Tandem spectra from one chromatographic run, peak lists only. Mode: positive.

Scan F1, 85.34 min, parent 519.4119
strong (>30%): 459.4871 461.3449 501.4952
medium (5-30%): 144.9800 155.1775 163.1958 179.1538 181.0377 211.2551 235.1748 265.2356 319.3320 341.9110 346.3096 351.4161 355.9832 356.9383 375.6794 379.4138 403.4617 405.1146 407.4083 423.4163 425.6848 429.7014 434.7183 437.5203 439.0574 441.4901 445.3520 449.4870 460.4272 473.5651 492.5850 502.5416 503.4302

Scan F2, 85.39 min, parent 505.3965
strong (>30%): 487.3552
medium (5-30%): 111.0970 227.0930 235.1794 281.3240 291.2315 302.1154 307.2465 317.0434 320.3326 329.1667 340.2504 343.2131 349.0802 358.9117 363.1815 368.9477 369.7830 374.1951 385.3010 392.1560 402.3590 421.1686 431.0047 446.1567 447.2410 448.2601 461.4346 462.3236 463.2039 469.4692 471.4695 478.4301 488.2652 495.9250 497.5673

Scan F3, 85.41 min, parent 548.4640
strong (>30%): 270.2529 485.2344 488.2600 490.4054 530.6780 531.4725
medium (5-30%): 145.0392 161.0262 177.0994 179.1083 252.1319 255.2495 275.2606 283.3305 284.0136 284.8186 301.7683 305.2516 306.1010 322.2718 341.3717 344.6720 375.3159 381.2144 394.6853 408.0808 449.2873 463.2658 475.4577 476.4087 489.2519 491.4337 492.3192 502.5789 522.1262 532.3150

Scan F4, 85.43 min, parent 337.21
strong (>30%): 319.2742 320.1465
medium (5-30%): 151.1997 173.1526 178.9453 181.0237 189.7850 205.0180 233.0940 245.2503 247.0498 251.2839 253.2508 263.2577 279.0730 302.2302 303.1732 307.3234 309.3277
weak (<5%): 140.0655 195.1386 293.2532 301.3730

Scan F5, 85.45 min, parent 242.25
strong (>30%): 143.0430 182.1065 183.0910 224.2397 242.2515
medium (5-30%): 154.1863 156.1346 169.1568 181.0983 200.0933 203.8224 225.2217
weak (<5%): 87.1057 105.9582 163.8942 166.1115 197.9953 210.1677

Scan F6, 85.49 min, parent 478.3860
strong (>30%): 360.8365 419.8503
medium (5-30%): 102.1271 167.9928 263.9011 304.9025 322.9143
weak (<5%): 103.1291 136.9809 229.1667 290.7511 297.9394

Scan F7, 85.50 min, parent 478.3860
strong (>30%): 460.4012 461.3440
medium (5-30%): 207.2147 280.2250 292.1186 301.3394 343.1643 361.3029 363.9392 380.2295 388.3512 391.8993 405.3582 407.0996 408.4601 418.1769 419.3103 419.9236 428.4151 433.4985 434.1876 437.0593 443.3287 446.2971 447.3780 448.2251 462.3688 469.9974
weak (<5%): 140.1362 157.1093 165.1152 193.2499 311.3772 349.2534 382.3240 390.2985

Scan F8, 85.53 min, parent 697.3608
strong (>30%): 323.3628 680.3257
medium (5-30%): 305.3255 311.3426 339.9559 552.7083 580.6541 654.5534 678.6091 679.6790
weak (<5%): 322.7068 362.3468 426.2192 566.7027 571.5020 574.1765 599.5704 627.5115 637.5514 638.4013 639.6510 640.9171

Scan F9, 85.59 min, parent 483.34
strong (>30%): 329.1535 423.3136 425.3667 465.4050 466.3844
medium (5-30%): 171.1972 283.3040 295.1580 301.2291 343.3112 391.4675 398.2202 399.0857 409.4841 424.2204 437.5099 447.2894 467.3227 474.7504

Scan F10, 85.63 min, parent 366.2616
strong (>30%): 309.1295 322.3019 348.3494 349.3243
medium (5-30%): 123.0434 135.0407 148.0964 183.2075 197.2525 234.2880 237.2770 240.2885 249.3120 253.1690 260.2970 266.8454 268.2717 278.3372 279.2752 284.1694 306.0128 307.1273 307.9937 340.3666
weak (<5%): 125.1180 171.1777 184.9816 212.1541 218.0638 236.0212 241.2472 253.9252 265.1027 311.1405 320.1931 330.3426

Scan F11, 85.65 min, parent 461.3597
strong (>30%): 85.0986 99.0831 141.1010 155.1421 289.0866 303.1184 307.1615
medium (5-30%): 83.1163 113.1105 149.0446 321.1657 443.4380
weak (<5%): 167.0920 403.3276 444.3170

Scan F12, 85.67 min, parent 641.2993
strong (>30%): 267.2020 624.2285
medium (5-30%): 340.0370 622.8975
weak (<5%): 281.1058 409.4457 510.8828 524.6674 581.7154 583.5612 606.6061

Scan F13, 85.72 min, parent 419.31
strong (>30%): 360.8370
medium (5-30%): 149.0224
weak (<5%): 99.1083 157.1634 255.9501 343.9137 392.2850

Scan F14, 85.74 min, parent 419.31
strong (>30%): 127.1612 261.2056 275.2317 289.1776
medium (5-30%): 113.1225 279.1805 293.2108 303.2180 307.3311 360.3798 363.1512 401.3913 402.3831
weak (<5%): 99.1258 135.1227 137.1034 173.0924 177.0863 206.2380 227.0426 255.1581 262.0793 265.2493 286.2902 292.2453 300.2479 302.2166 319.3345 332.2556 335.0489 345.2193 359.1127 361.1660 373.2499 375.3378 378.3855

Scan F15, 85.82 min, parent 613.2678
strong (>30%): 239.2009 596.2258
medium (5-30%): 339.9993 357.0511 358.1223 595.3589
weak (<5%): 125.1695 221.1523 283.2835 327.7958 354.9965 496.6921 509.4659 519.2166 528.0652 555.3287 578.5032 586.3750 594.2985

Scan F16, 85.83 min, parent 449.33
strong (>30%): 141.1078 142.1201 289.1974 290.1120 291.1437 309.2361
medium (5-30%): 85.0610 100.1060 143.1225 149.0141 308.1787 431.3511
weak (<5%): 83.0116 175.2137 179.0094 291.7592 364.2653 365.3428 391.4574 392.2598 393.0977 403.2026 407.4356 421.3100 432.1868

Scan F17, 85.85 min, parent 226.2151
strong (>30%): 180.1485 208.1757
medium (5-30%): 58.0179 87.0292 108.0691 122.0914 138.1506 140.1492 141.0497 150.1852 152.1891 155.1625 164.1900 166.0683 167.0825 168.0859 184.2108 184.9877 186.1013 191.0533 193.2067 194.2062 209.1537
weak (<5%): 101.1349 138.9996 142.1292 210.2315

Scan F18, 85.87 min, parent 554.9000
strong (>30%): 536.6609 537.8358
medium (5-30%): 270.1911 312.9842 469.2315 470.3040
weak (<5%): 281.2788 352.3707 481.5391 513.6559

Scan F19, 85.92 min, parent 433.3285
strong (>30%): 85.0542 127.0276 141.0896 275.1324 289.0803
medium (5-30%): 99.0622 148.9538 293.1643 307.1573 320.9225
weak (<5%): 83.0017 167.0630 322.9308 375.2449 415.3153 416.1429 425.0397

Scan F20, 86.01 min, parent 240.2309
strong (>30%): 180.2318 181.9818 194.1993 222.2749
medium (5-30%): 90.0957 136.1656 168.2039 169.1663 179.1794 183.2119 198.1421 209.2670 224.1674
weak (<5%): 102.1245 142.1238 160.0963 173.2223

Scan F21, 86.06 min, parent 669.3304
strong (>30%): 295.2236 652.2152
medium (5-30%): 277.3333 340.0276 552.7476 650.7489
weak (<5%): 311.2954 436.1869 611.4448

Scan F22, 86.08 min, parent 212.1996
strong (>30%): 57.9932 72.0768 141.1379 152.0631 195.2309
medium (5-30%): 59.9562 119.0232 128.0980 136.1787 155.2044 170.0683 178.1604 194.2209
weak (<5%): 111.1206 124.1599 140.1754 149.0905 171.1824

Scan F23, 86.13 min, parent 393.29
strong (>30%): 149.1235 149.9913 280.2092 281.2775 375.2819 376.2648
medium (5-30%): 71.1048 109.1402 151.0417 154.9624 167.0721 169.1386 262.1647 263.2856 309.3204 333.2232 335.2496 337.2647 347.3599 349.4170 357.3112 377.0174
weak (<5%): 121.0704 125.1560 137.1697 165.0999 183.2046 193.2230 253.2794 279.2598 290.3431 291.1861 295.2142 306.3389 319.3679 333.9302

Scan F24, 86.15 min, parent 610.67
strong (>30%): 355.0173 356.2027 591.7979 592.8370
medium (5-30%): 281.1093 283.2991 593.7473

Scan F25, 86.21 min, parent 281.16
strong (>30%): 149.0227 150.0261 151.0276
medium (5-30%): 93.0377 104.0544 133.8427 157.1740 264.2398 281.1574

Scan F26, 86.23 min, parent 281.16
strong (>30%): 206.1326 207.0774
medium (5-30%): 149.1030 150.0135 151.0990 205.1131 263.3176
weak (<5%): 167.1387 210.1998 219.1317 221.1540 235.2468 245.2254 253.1259 264.2207

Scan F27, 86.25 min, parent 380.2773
strong (>30%): 321.2975 322.1561 362.3529
medium (5-30%): 96.1157 142.8646 180.0445 183.1094 209.2061 215.1296 243.9711 257.1915 268.3091 281.1985 292.1151 293.2661 306.7721 314.3674 317.2090 337.1678 338.1988 339.0678 361.1856
weak (<5%): 173.0146 301.1248 330.2196 364.2145

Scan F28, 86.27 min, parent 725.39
strong (>30%): 351.3737 608.6618 708.2394
medium (5-30%): 335.2997 339.8284 580.9396 589.2208 595.4353 605.7303 625.3312 627.6455 640.0721 666.3573 667.8329 689.9036 706.2219 707.1693 717.1713
weak (<5%): 161.0158 317.3804 355.9446 362.2164 378.8665 381.3782 437.2030 441.3441 451.5268 499.7014 536.3025 598.6995 601.6124 631.5176 642.0308 646.4690 653.5418 708.8551

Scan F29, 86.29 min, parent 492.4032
strong (>30%): 270.3306 447.3830 474.4179 475.4784
medium (5-30%): 167.9377 209.2199 223.9969 338.8846 340.3889 349.2064 357.3577 362.4446 407.1649 413.2304 417.3966 419.0199 429.9472 432.3921 433.2433 434.2865 436.2948 448.3152 465.4545 483.7210
weak (<5%): 175.1384 249.1652 265.2958 293.2683 306.2617 307.2699 358.2189 367.3378 408.1874 420.3510 446.1945 457.3256

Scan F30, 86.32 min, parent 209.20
strong (>30%): 149.0147 167.0549 191.0155
medium (5-30%): 139.1375 182.2073

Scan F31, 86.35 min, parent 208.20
strong (>30%): 100.1113 182.1888

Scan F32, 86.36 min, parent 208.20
strong (>30%): 149.0371 180.1869 191.0511
medium (5-30%): 80.9218 110.0910 141.1325 167.0354 167.9989
weak (<5%): 55.0845 122.1276

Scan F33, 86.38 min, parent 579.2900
strong (>30%): 301.1157
medium (5-30%): 562.6471
weak (<5%): 561.4207 571.1938

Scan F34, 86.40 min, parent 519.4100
strong (>30%): 407.2824 459.3062 501.3910 502.4108
medium (5-30%): 123.1447 177.9157 179.1227 189.1360 195.0800 239.2538 277.0468 307.1673 319.2741 332.1949 351.4270 355.0635 377.1030 379.3993 389.2089 399.0859 405.9761 412.0678 415.1005 425.4416 427.3743 432.2260 434.2502 461.6791 463.4350 473.5764 474.2560 481.8415 493.2979 503.2065 504.4074 510.8500

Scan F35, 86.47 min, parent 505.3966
strong (>30%): 174.9515 281.0891 365.3681 392.2824 419.2656 420.2374 487.7990 493.1219 497.3018
medium (5-30%): 173.9821 179.1360 223.0322 282.1845 287.2527 304.2401 309.3491 313.1387 330.1892 334.9604 341.2207 347.7651 355.1848 358.2630 395.2674 402.1948 421.1580 423.4029 435.4386 446.0224 459.4800 461.7029 463.8820 469.6801 478.4594 486.8603 496.0115

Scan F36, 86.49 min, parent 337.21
strong (>30%): 319.2625
medium (5-30%): 151.0622 194.1981 229.1247 237.7686 239.9819 243.7953 249.2725 253.2912 279.1906 301.2958 308.7414 320.2799 320.9528
weak (<5%): 125.1235 137.0905 189.0152 252.1244 255.1039 280.2220 291.1099

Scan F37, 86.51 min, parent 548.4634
strong (>30%): 312.3166 416.4471 435.4258 489.2501 490.4478 506.4697 530.4971 531.5457 532.3912 540.1930
medium (5-30%): 134.9426 163.1512 224.1802 243.1100 306.1031 335.2109 363.3098 364.9266 379.3532 380.4065 381.3990 396.0732 420.3284 444.7505 447.4702 460.1573 461.4884 463.1877 475.2729 476.0499 488.1090 494.5563 503.5153 505.4539 513.5547 540.9462

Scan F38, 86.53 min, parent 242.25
strong (>30%): 182.0442 183.1308 184.2365 242.2508
medium (5-30%): 86.0994 101.1375 143.1121 197.9298 224.1878
weak (<5%): 181.1426 185.1965 199.2432 200.0072 201.0764 205.2495 240.0784

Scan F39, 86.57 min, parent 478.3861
strong (>30%): 419.8500
medium (5-30%): 102.1268 167.9928 263.9012 280.1508 304.9014 322.9132 360.8366
weak (<5%): 92.9246 216.1937 289.0205 318.8292 420.6708 467.7311

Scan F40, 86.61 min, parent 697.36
strong (>30%): 323.2817 680.2787
medium (5-30%): 305.2738 311.1653 340.0193 552.5980 580.7191 678.8950
weak (<5%): 167.0558 193.1854 324.3390 425.3860 454.3837 456.7828 549.4247 565.9183 566.9625 577.4536 597.1221 599.7040 611.9615 612.5967 637.4904 638.5530 639.5605 655.6050 656.3459 661.4724 676.0397 677.8762 681.3625 682.4375

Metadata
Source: Homo sapiens
MS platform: LTQ Orbitrap Velos
Study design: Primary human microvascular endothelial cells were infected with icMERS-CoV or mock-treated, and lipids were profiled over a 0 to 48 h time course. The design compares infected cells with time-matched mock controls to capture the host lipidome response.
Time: 48 h
Extract: MPLEx chloroform phase (lipids)
Material: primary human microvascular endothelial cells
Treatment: icMERS-CoV infection
Method: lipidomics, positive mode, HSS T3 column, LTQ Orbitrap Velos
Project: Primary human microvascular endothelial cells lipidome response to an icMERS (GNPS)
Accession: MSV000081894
